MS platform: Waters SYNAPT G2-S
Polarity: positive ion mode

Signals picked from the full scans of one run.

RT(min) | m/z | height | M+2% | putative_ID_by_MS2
0.25 | 280.097 | 7.6e2 | - |
1.04 | 98.976 | 1.2e3 | - |
1.05 | 428.037 | 8.6e2 | - |
1.07 | 280.097 | 6.7e2 | - |
1.20 | 165.006 | 6.0e2 | - |
1.55 | 194.118 | 5.5e2 | - |
1.58 | 280.096 | 6.8e2 | - |
1.82 | 194.118 | 5.6e2 | - |
2.04 | 280.097 | 7.1e2 | - |
2.19 | 280.097 | 5.8e2 | - |
2.95 | 280.096 | 7.4e2 | - |
3.25 | 280.097 | 5.8e2 | - |
3.46 | 194.119 | 5.5e2 | - |
3.56 | 256.965 | 5.5e2 | - |
3.62 | 280.097 | 6.7e2 | - |
3.72 | 256.963 | 6.1e2 | - |
3.94 | 124.025 | 6.4e2 | - |
4.13 | 768.112 | 9.3e2 | - |
4.14 | 767.112 | 1.6e3 | - |
4.19 | 256.965 | 6.0e2 | - |
4.44 | 256.964 | 6.0e2 | - |
4.44 | 194.117 | 5.5e2 | - |
4.45 | 280.097 | 5.8e2 | - |
4.54 | 124.025 | 6.9e2 | - |
4.65 | 256.965 | 7.3e2 | - |
5.08 | 280.097 | 7.2e2 | - |
5.13 | 194.117 | 5.7e2 | - |
5.29 | 256.965 | 6.0e2 | - |
5.31 | 98.976 | 3.5e3 | - |
5.33 | 280.095 | 5.8e2 | - |
5.40 | 280.097 | 7.2e2 | - |
5.44 | 194.119 | 6.0e2 | - |
5.52 | 194.119 | 5.9e2 | - |
5.62 | 820.024 | 5.5e2 | - |
5.66 | 194.118 | 5.8e2 | - |
5.76 | 124.024 | 7.3e2 | - |
5.77 | 194.118 | 6.5e2 | - |
5.96 | 124.025 | 7.0e2 | - |
6.18 | 140.002 | 5.6e2 | - |
6.33 | 874.143 | 1.0e3 | - |
6.45 | 872.149 | 3.6e5 | 11 |
6.45 | 105.034 | 4.9e4 | 1 |
6.45 | 263.085 | 2.1e4 | - |
6.45 | 261.127 | 1.3e4 | - |
6.45 | 508.003 | 1.1e4 | - |
6.45 | 455.551 | 1.0e4 | - |
6.45 | 410.026 | 4.9e3 | - |
6.45 | 891.121 | 4.9e3 | - |
6.45 | 896.132 | 2.7e3 | - |
6.45 | 910.099 | 2.7e3 | - |
6.45 | 341.093 | 1.8e3 | - |
6.45 | 902.610 | 1.1e3 | - |
6.45 | 892.624 | 9.0e2 | - |
6.45 | 182.064 | 7.8e2 | - |
6.46 | 768.122 | 9.4e4 | 9 |
6.46 | 428.037 | 4.9e4 | 3 | C10H16N5O10P2+
6.46 | 365.153 | 3.8e4 | - |
6.46 | 737.089 | 8.9e2 | - |
6.46 | 448.565 | 7.9e2 | - |
6.46 | 750.111 | 7.3e2 | - |
6.46 | 501.082 | 6.9e2 | - |
6.47 | 436.578 | 1.5e5 | - |
6.47 | 445.119 | 3.9e3 | 9 |
6.47 | 463.130 | 2.3e3 | 8 |
6.47 | 330.059 | 1.0e3 | - |
6.47 | 264.088 | 2.6e3 | - |
6.47 | 902.110 | 1.8e3 | - |
6.47 | 456.552 | 1.6e3 | - |
6.47 | 883.133 | 8.0e2 | - |
6.47 | 894.130 | 2.5e4 | - |
6.47 | 136.062 | 5.8e3 | - |
6.47 | 467.101 | 5.3e3 | - |
6.47 | 891.622 | 3.0e3 | - |
6.47 | 367.152 | 2.1e3 | - |
6.47 | 485.112 | 2.1e3 | - |
6.47 | 262.130 | 2.0e3 | - |
6.47 | 592.059 | 1.8e3 | - |
6.47 | 509.006 | 1.5e3 | - |
6.47 | 265.081 | 9.0e2 | - |
6.47 | 323.083 | 5.8e2 | - |
6.47 | 691.092 | 5.7e2 | - |
6.48 | 447.567 | 3.9e3 | - |
6.48 | 427.572 | 2.3e3 | - |
6.48 | 529.985 | 1.1e3 | - |
6.48 | 737.103 | 8.3e2 | - |
6.48 | 411.029 | 7.5e2 | - |
6.48 | 902.626 | 5.8e2 | - |
6.50 | 897.141 | 6.8e2 | - |
6.51 | 911.105 | 8.0e2 | - |
6.51 | 285.067 | 6.3e2 | - |
6.51 | 501.077 | 5.5e2 | - |
6.52 | 913.101 | 1.2e3 | - |
6.52 | 916.106 | 1.1e3 | - |
6.57 | 474.526 | 7.2e2 | - |
6.57 | 448.062 | 6.5e2 | - |
6.58 | 902.114 | 1.2e3 | - |
6.59 | 456.556 | 8.6e2 | - |
6.59 | 458.558 | 1.5e3 | - |
6.59 | 910.088 | 1.4e3 | - |
6.59 | 932.077 | 7.7e2 | - |
